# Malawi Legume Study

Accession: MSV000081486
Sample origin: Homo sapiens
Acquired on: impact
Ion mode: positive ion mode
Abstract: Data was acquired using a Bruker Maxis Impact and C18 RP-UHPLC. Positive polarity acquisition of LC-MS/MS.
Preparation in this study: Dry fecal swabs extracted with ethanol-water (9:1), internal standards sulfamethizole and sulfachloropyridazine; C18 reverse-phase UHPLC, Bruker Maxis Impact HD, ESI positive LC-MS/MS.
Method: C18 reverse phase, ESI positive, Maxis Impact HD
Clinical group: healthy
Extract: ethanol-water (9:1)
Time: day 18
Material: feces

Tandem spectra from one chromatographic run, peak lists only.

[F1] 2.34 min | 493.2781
98.0892,5.8%
121.0234,7.4%
125.0918,6.6%
129.1397,7.0%
145.0263,7.4%
155.1205,7.4%
156.1208,7.8%
230.2051,5.4%
251.0683,20.0%
253.0652,5.6%
265.0858,19.0%
285.1008,7.4%
315.0122,6.0%
320.2189,5.8%
326.0862,5.8%
343.1687,5.4%
349.0316,5.2%
349.1275,7.4%
350.1808,7.6%
363.0594,6.8%
367.9228,5.2%
405.1617,6.0%
437.9662,6.0%
452.0294,5.6%
452.2286,5.8%
476.2436,5.4%
491.1646,6.0%
493.2833,100.0%

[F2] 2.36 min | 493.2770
136.0710,5.8%
147.0576,5.4%
155.1200,16.4%
160.8745,6.8%
186.0051,5.8%
191.9985,7.0%
214.1921,7.9%
251.0711,7.9%
265.0794,16.4%
270.9323,7.3%
278.9757,5.8%
280.1009,8.5%
291.0696,15.1%
347.9164,6.8%
355.1394,7.2%
398.9987,6.8%
422.2009,11.4%
423.2133,8.9%
427.3955,6.0%
431.0392,7.5%
435.0253,6.2%
439.9152,7.0%
447.1550,5.8%
476.2597,7.2%
490.6767,5.6%
491.2087,7.3%
491.2858,5.6%
493.2774,100.0%

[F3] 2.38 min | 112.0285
84.0151,54.5%
90.0148,16.2%
93.0199,100.0%
99.0214,46.3%
102.0262,9.3%
112.0282,91.0%

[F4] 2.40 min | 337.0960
86.0985,25.3%
112.0282,31.0%
121.0965,28.7%
131.0049,31.0%
132.0750,26.4%
135.0981,25.3%
151.0087,62.1%
155.0837,25.3%
161.0557,26.4%
169.0174,50.6%
169.0631,26.4%
172.9965,25.3%
186.9953,29.9%
203.9654,25.3%
226.1193,24.1%
244.1278,23.0%
246.0993,25.3%
257.0455,42.5%
263.0026,100.0%
281.0090,23.0%
282.1025,25.3%
284.0361,28.7%
288.1230,25.3%
292.1283,27.6%
294.9215,32.2%
316.9245,34.5%
319.1125,57.5%
331.2108,26.4%

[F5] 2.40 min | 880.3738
126.0555,31.6%
128.0569,9.5%
138.0535,36.6%
151.0498,10.9%
168.0665,23.5%
186.0778,17.9%
197.0429,19.0%
203.1092,9.8%
204.0854,92.2%
244.1280,100.0%
245.1332,18.2%
274.0913,93.3%
275.0922,11.7%
292.1068,50.0%
293.1125,19.6%
343.2027,11.7%
366.1354,50.3%
367.1612,10.6%
454.1533,14.5%
512.1978,11.7%
591.3198,64.8%
593.3112,10.1%
653.3050,13.1%
661.8073,11.5%
726.2793,15.1%
734.8253,10.6%
749.4062,12.9%
795.3914,9.8%

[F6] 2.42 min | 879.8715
138.0537,52.3%
168.0657,37.9%
172.0585,11.0%
197.0428,10.0%
204.0867,62.1%
205.0896,10.0%
244.1300,100.0%
256.0868,14.6%
274.0907,95.6%
275.0962,12.7%
292.1020,66.1%
293.1081,11.7%
366.1386,58.1%
367.1344,11.2%
512.2028,20.8%
513.1967,11.7%
514.2037,9.7%
569.0889,11.7%
580.2663,24.8%
591.3083,46.6%
653.3063,11.4%
653.8055,9.5%
657.2299,9.7%
661.7963,20.8%
794.3956,12.5%
795.3900,10.8%
806.8416,19.3%
807.3383,11.4%

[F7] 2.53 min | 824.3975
138.0541,68.4%
139.0565,21.4%
144.0673,16.3%
167.0318,10.9%
169.0722,11.2%
181.1031,16.7%
186.0769,43.9%
203.9329,12.2%
204.0842,65.6%
234.1098,10.9%
274.0973,13.9%
294.1787,10.9%
296.1789,10.9%
359.9847,10.2%
366.1373,100.0%
407.2601,16.0%
436.4349,12.6%
512.1879,16.0%
535.3757,10.9%
542.9932,12.9%
545.2870,44.2%
602.6774,12.6%
675.1285,15.0%
728.2416,10.5%
751.3682,18.0%
756.1737,10.9%
771.4615,11.2%
773.4711,11.2%

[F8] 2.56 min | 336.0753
86.0968,12.6%
87.0949,17.8%
123.0434,17.3%
129.1022,13.1%
132.0558,19.4%
143.1214,13.6%
158.0609,12.6%
169.0162,13.6%
200.0445,24.1%
206.0074,13.1%
216.0340,47.6%
216.0552,15.7%
222.0453,13.1%
234.0192,23.0%
234.0440,70.2%
239.0629,13.6%
243.1762,12.6%
247.1276,12.6%
262.0427,15.7%
262.9985,20.9%
263.0594,15.2%
275.0374,13.6%
280.0545,24.1%
281.0526,12.0%
290.0490,16.7%
307.9530,13.6%
333.8958,15.2%
336.0797,100.0%

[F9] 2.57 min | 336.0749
84.0807,24.2%
86.1034,32.6%
118.0668,27.3%
119.0496,19.7%
121.0231,18.9%
131.0048,23.5%
136.0824,24.2%
146.9563,17.4%
149.0130,35.6%
186.0235,19.7%
195.1480,29.5%
216.0324,82.6%
221.0965,25.8%
222.0385,21.2%
234.0410,48.5%
245.0002,18.2%
250.1380,20.5%
262.0437,28.0%
263.0045,50.0%
267.0186,17.4%
280.0540,67.4%
281.0521,20.5%
284.9830,22.0%
288.1021,27.3%
298.1810,18.2%
303.1703,24.2%
312.6740,22.0%
336.0776,100.0%

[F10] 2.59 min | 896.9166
126.0543,19.6%
138.0544,42.4%
144.0665,12.5%
151.0408,9.2%
161.0686,10.6%
167.0340,13.6%
168.0668,36.7%
169.0651,10.3%
179.0346,16.3%
186.0815,10.9%
197.0443,18.2%
199.1037,9.8%
204.0858,38.3%
206.0884,9.5%
274.0870,24.5%
292.1029,43.5%
294.1025,12.0%
294.1801,11.7%
366.1378,100.0%
442.0421,11.4%
455.1565,11.7%
483.5365,9.8%
545.2942,53.5%
546.2924,13.3%
592.6204,12.0%
751.3582,16.8%
751.8754,9.8%
772.4630,23.6%

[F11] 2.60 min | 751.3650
138.0545,100.0%
142.0452,7.9%
144.0654,29.2%
168.0641,68.8%
171.1138,13.4%
186.0772,46.3%
187.1025,8.1%
199.1047,17.4%
199.1803,8.1%
204.0871,89.6%
205.0899,13.9%
227.1682,10.2%
366.1394,50.9%
367.1443,31.2%
400.0850,9.5%
407.9852,8.1%
441.2171,8.3%
520.3489,13.9%
527.0151,8.1%
527.3083,11.6%
545.2140,8.1%
545.2969,61.6%
546.2714,10.9%
547.2948,15.3%
589.3194,12.3%
612.3141,10.0%
670.3483,10.2%
749.6442,8.3%

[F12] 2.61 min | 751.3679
126.0545,20.3%
138.0555,58.1%
139.0587,6.6%
144.0662,8.9%
168.0650,41.6%
169.0679,4.5%
171.1096,3.6%
181.0978,6.4%
186.0754,16.7%
187.1477,3.7%
199.1109,9.8%
199.1853,4.4%
204.0864,64.7%
227.1725,6.6%
228.1417,4.4%
234.1081,4.9%
294.1805,5.0%
312.1902,5.0%
366.1389,100.0%
367.1479,13.1%
368.1455,4.8%
426.2795,4.0%
520.3492,4.7%
545.2941,32.1%
546.3004,6.1%
589.3166,7.3%
670.3403,7.6%
670.8445,6.9%

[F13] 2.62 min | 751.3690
126.0542,13.8%
138.0548,53.6%
139.0574,3.6%
144.0688,8.0%
168.0658,27.9%
169.0669,5.2%
171.1115,6.8%
181.0972,6.8%
186.0777,12.5%
187.1420,6.2%
199.1062,10.2%
204.0864,54.0%
205.0917,5.2%
215.1481,3.8%
217.0852,4.7%
294.1831,9.1%
366.1380,100.0%
367.1407,15.1%
368.1433,7.4%
427.2268,3.8%
527.2885,3.6%
545.2903,19.7%
546.2963,14.4%
547.3096,3.5%
589.3138,4.5%
670.3457,13.0%
671.8338,3.7%
751.3787,4.7%

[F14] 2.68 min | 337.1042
116.0684,7.1%
125.0223,8.7%
126.0401,5.3%
131.0030,7.4%
137.0148,6.9%
140.9841,5.6%
151.0117,11.6%
164.0441,7.4%
164.9796,6.6%
169.0196,10.8%
173.1248,10.1%
176.1026,7.1%
195.0307,12.4%
224.0933,8.5%
229.1442,9.0%
229.9578,6.3%
259.1757,5.3%
261.0333,7.4%
262.7153,8.2%
263.0045,23.3%
267.1166,11.6%
280.0531,7.4%
294.0592,8.5%
298.0718,5.6%
318.1303,5.3%
325.3734,7.4%
335.1725,6.3%
337.1040,100.0%

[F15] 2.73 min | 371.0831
82.0739,8.1%
119.0805,6.3%
131.0030,6.3%
133.1036,9.2%
150.0133,9.2%
167.9408,8.9%
177.0265,13.3%
184.1012,7.2%
210.0380,7.8%
211.9697,6.3%
213.0062,7.5%
214.0050,8.1%
221.1545,6.1%
225.0114,7.2%
230.1007,6.6%
265.9485,6.6%
286.0396,7.5%
296.9791,6.1%
306.1148,8.1%
307.7216,6.3%
308.0172,8.1%
314.1318,8.1%
326.0089,7.5%
334.0631,100.0%
336.0621,8.6%
336.9861,6.9%
349.1855,7.2%
355.2261,8.1%

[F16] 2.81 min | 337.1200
86.0940,33.3%
120.0805,100.0%
137.0250,33.3%
143.1156,64.1%
149.0152,33.3%
151.0061,33.3%
169.0138,39.7%
170.0658,48.7%
187.0989,28.2%
202.0336,29.5%
225.9509,32.1%
232.9940,34.6%
233.1646,65.4%
233.2503,59.0%
244.9976,47.4%
251.0653,33.3%
255.1083,29.5%
261.1577,48.7%
262.9642,61.5%
262.9983,43.6%
265.1098,37.2%
267.1216,44.9%
276.0473,34.6%
291.1186,29.5%
292.9873,28.2%
303.1387,38.5%
329.2057,42.3%
335.2445,33.3%

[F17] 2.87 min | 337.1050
120.0114,6.9%
120.0827,19.6%
130.9991,5.1%
134.0956,4.6%
144.0999,4.8%
147.0419,5.3%
149.0099,7.6%
151.0150,12.7%
152.9827,5.3%
164.0446,5.1%
194.0273,4.8%
194.9731,7.6%
195.0894,5.5%
196.0855,6.9%
214.9649,5.5%
223.1111,5.5%
227.0942,6.7%
227.9435,5.1%
233.1616,5.1%
242.9259,5.3%
244.9842,5.3%
265.0709,5.3%
287.0868,4.8%
293.1402,5.1%
303.9067,5.8%
312.0493,8.5%
315.9326,5.1%
337.1042,100.0%

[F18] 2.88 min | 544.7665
85.0279,7.2%
99.0492,5.9%
147.1164,9.5%
187.1092,6.8%
187.1538,5.4%
252.0683,5.2%
267.9771,5.4%
310.0685,5.2%
358.1840,8.3%
373.2675,6.3%
382.9797,5.7%
385.4702,5.4%
414.1815,5.4%
415.1411,6.5%
441.1205,5.4%
444.0302,6.3%
457.2025,17.8%
457.7181,8.1%
502.7645,6.1%
524.1663,8.6%
526.5100,6.5%
535.6301,6.6%
535.7684,66.4%
536.2623,27.8%
536.7676,10.8%
536.9554,7.0%
542.4538,5.9%
544.7685,100.0%

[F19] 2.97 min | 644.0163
124.1269,85.2%
151.0097,100.0%
171.0339,59.3%
215.1411,55.6%
219.1410,64.8%
225.0410,62.9%
229.1516,74.1%
230.1666,57.4%
235.1272,59.3%
305.0876,59.3%
372.9885,57.4%
373.1295,59.3%
413.2430,68.5%
426.1907,85.2%
429.9897,55.6%
436.8511,57.4%
447.1600,62.9%
475.4014,57.4%
526.7688,72.2%
530.2543,55.6%
530.3589,59.3%
535.5046,66.7%
564.7645,61.1%
568.0167,59.3%
569.4092,55.6%
580.0712,66.7%
641.3613,92.6%
642.3473,61.1%

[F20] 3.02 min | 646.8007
85.0266,10.1%
167.0725,11.2%
213.1268,10.1%
255.2120,9.5%
275.1736,9.1%
312.1569,10.1%
361.1355,12.2%
363.0617,10.1%
382.9103,11.8%
390.0050,12.8%
437.8621,23.3%
443.9819,9.1%
457.1947,22.3%
470.9612,10.5%
472.3396,9.5%
479.1369,14.9%
527.2613,25.3%
528.0919,14.2%
535.7697,31.8%
536.2620,11.2%
566.2719,22.3%
598.7625,12.2%
616.7867,23.3%
617.7784,15.2%
643.7950,13.2%
644.0146,66.6%
645.0120,28.7%
646.8029,100.0%

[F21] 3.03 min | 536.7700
96.0562,4.6%
97.0237,4.5%
124.1161,6.1%
131.0849,4.9%
145.0502,4.9%
271.1435,4.1%
287.1427,4.9%
318.2332,4.1%
320.1020,4.2%
335.2398,5.2%
367.3652,4.2%
407.9822,5.0%
441.5121,4.8%
457.7195,4.6%
458.4022,4.2%
459.2934,5.4%
491.0721,4.4%
526.7502,13.0%
527.2006,6.5%
527.2709,8.5%
527.6744,5.4%
527.7646,100.0%
528.2670,82.5%
528.7646,30.6%
529.2755,6.5%
534.2906,4.8%
534.7755,10.7%
536.7733,7.8%

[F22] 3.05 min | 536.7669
133.0473,8.4%
140.0757,6.1%
140.1086,9.2%
161.1265,5.7%
202.0417,6.3%
211.0467,8.0%
224.0042,6.7%
227.1449,6.5%
251.1629,10.0%
284.1631,6.1%
312.0251,6.1%
320.1460,6.7%
332.1078,8.0%
337.0048,6.9%
341.1032,6.1%
351.9880,5.9%
378.1238,5.9%
392.1186,6.9%
410.4536,6.3%
488.1924,6.3%
526.7437,7.6%
527.2536,10.4%
527.7120,6.7%
527.7696,100.0%
528.2647,27.5%
528.7658,28.6%
529.1458,6.5%
536.7728,12.0%

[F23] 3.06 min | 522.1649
89.0401,3.9%
123.0440,4.2%
125.0941,4.1%
145.0272,35.5%
149.0616,7.1%
169.0188,7.8%
177.0539,100.0%
178.0483,4.5%
179.0590,7.0%
216.0782,3.6%
217.1234,3.8%
263.0866,3.8%
265.1492,4.5%
272.0688,3.6%
314.0047,5.8%
314.8485,3.8%
345.1098,18.2%
377.1805,3.8%
378.0177,4.9%
390.8633,4.7%
391.1144,3.6%
395.4810,4.7%
415.3244,4.1%
441.2178,3.8%
479.4629,5.4%
512.7620,5.7%
512.9067,5.2%
522.1606,5.7%

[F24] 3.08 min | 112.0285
75.0051,8.5%
84.0150,26.8%
90.0161,7.8%
93.0217,100.0%
99.0204,14.7%
102.0257,10.8%
112.0288,45.8%

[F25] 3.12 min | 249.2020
84.0826,7.5%
96.0167,9.6%
109.0949,9.6%
127.0194,7.9%
131.0041,14.6%
131.0841,11.7%
149.0317,12.1%
163.9583,11.7%
172.9226,9.2%
173.0135,7.1%
174.9975,8.3%
188.9228,6.7%
188.9809,10.0%
189.0520,10.8%
192.9931,10.0%
206.1662,9.2%
206.9262,11.2%
209.0433,7.5%
213.0674,10.8%
215.0121,9.2%
222.1857,31.2%
233.9957,8.8%
240.1963,76.3%
241.2047,12.5%
249.2001,100.0%

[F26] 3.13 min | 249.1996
81.0703,6.3%
95.0808,6.3%
97.0713,10.0%
129.0641,4.8%
139.0571,6.6%
150.0160,5.1%
179.0727,8.2%
183.1014,6.9%
192.0801,7.3%
194.0696,7.3%
194.1516,6.9%
195.0212,17.5%
203.0381,7.3%
212.0296,6.3%
222.1851,9.4%
223.1866,12.4%
231.0838,6.9%
240.1943,100.0%
241.2030,7.9%
244.0970,6.0%
246.9216,4.8%
249.1976,45.6%

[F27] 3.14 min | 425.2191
89.0558,64.6%
104.1082,70.8%
130.9961,100.0%
132.9356,81.2%
133.0864,54.2%
145.0541,81.2%
149.0146,81.2%
167.0247,89.6%
178.0750,56.2%
225.0144,52.1%
251.0829,54.2%
258.1828,54.2%
269.9417,52.1%
281.0345,72.9%
299.1742,56.2%
304.0425,91.7%
305.7994,54.2%
317.9517,62.5%
331.2319,64.6%
339.0805,58.3%
343.8491,70.8%
377.0214,66.7%
377.1517,54.2%
394.9287,58.3%
395.2189,62.5%
409.1955,58.3%
417.2310,95.8%
418.2498,58.3%

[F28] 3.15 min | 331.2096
78.0815,5.1%
131.0033,4.5%
138.9996,3.1%
149.0596,7.1%
151.0393,4.2%
152.0702,4.6%
155.0641,4.2%
168.9852,3.6%
170.0993,3.6%
173.0163,3.6%
177.0052,4.3%
185.0512,3.3%
186.9706,3.1%
205.0451,3.4%
229.0768,4.8%
236.0011,4.0%
243.1167,3.6%
253.0791,4.6%
264.0479,5.0%
273.0005,2.9%
273.9688,3.9%
275.1190,5.0%
277.0991,2.9%
278.0844,5.1%
301.1061,3.1%
307.9699,4.5%
329.1929,15.6%
331.2088,100.0%

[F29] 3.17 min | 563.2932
85.0300,5.8%
97.0281,6.2%
115.0414,8.3%
133.0487,10.7%
145.0493,10.3%
161.1319,11.9%
163.0573,12.7%
198.0761,5.9%
255.2095,6.8%
259.0790,9.9%
295.1035,16.9%
325.1137,8.2%
457.2069,30.8%
457.7007,10.8%
458.2038,6.2%
490.3433,7.2%
512.2443,8.1%
518.2443,5.8%
519.2512,5.9%
526.7578,36.3%
527.2578,14.0%
535.7623,100.0%
536.0763,5.8%
536.2667,40.6%
536.7031,6.1%
536.7661,12.7%
556.7626,7.4%
557.2768,9.2%

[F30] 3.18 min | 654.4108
120.0831,2.0%
121.0643,2.3%
156.1028,2.5%
159.1114,1.9%
161.0955,1.9%
161.1304,3.6%
165.0924,4.7%
178.1210,3.8%
182.1177,1.8%
255.2111,9.8%
256.2161,2.6%
264.1225,2.4%
435.2691,2.6%
545.3513,4.0%
546.3499,2.7%
574.3688,11.2%
575.3801,4.0%
576.3711,2.2%
592.3868,35.7%
593.3907,17.6%
594.3934,2.8%
597.3283,1.9%
634.3968,5.0%
635.3987,2.8%
651.3619,4.0%
652.2738,1.9%
652.4056,100.0%
654.4149,6.2%
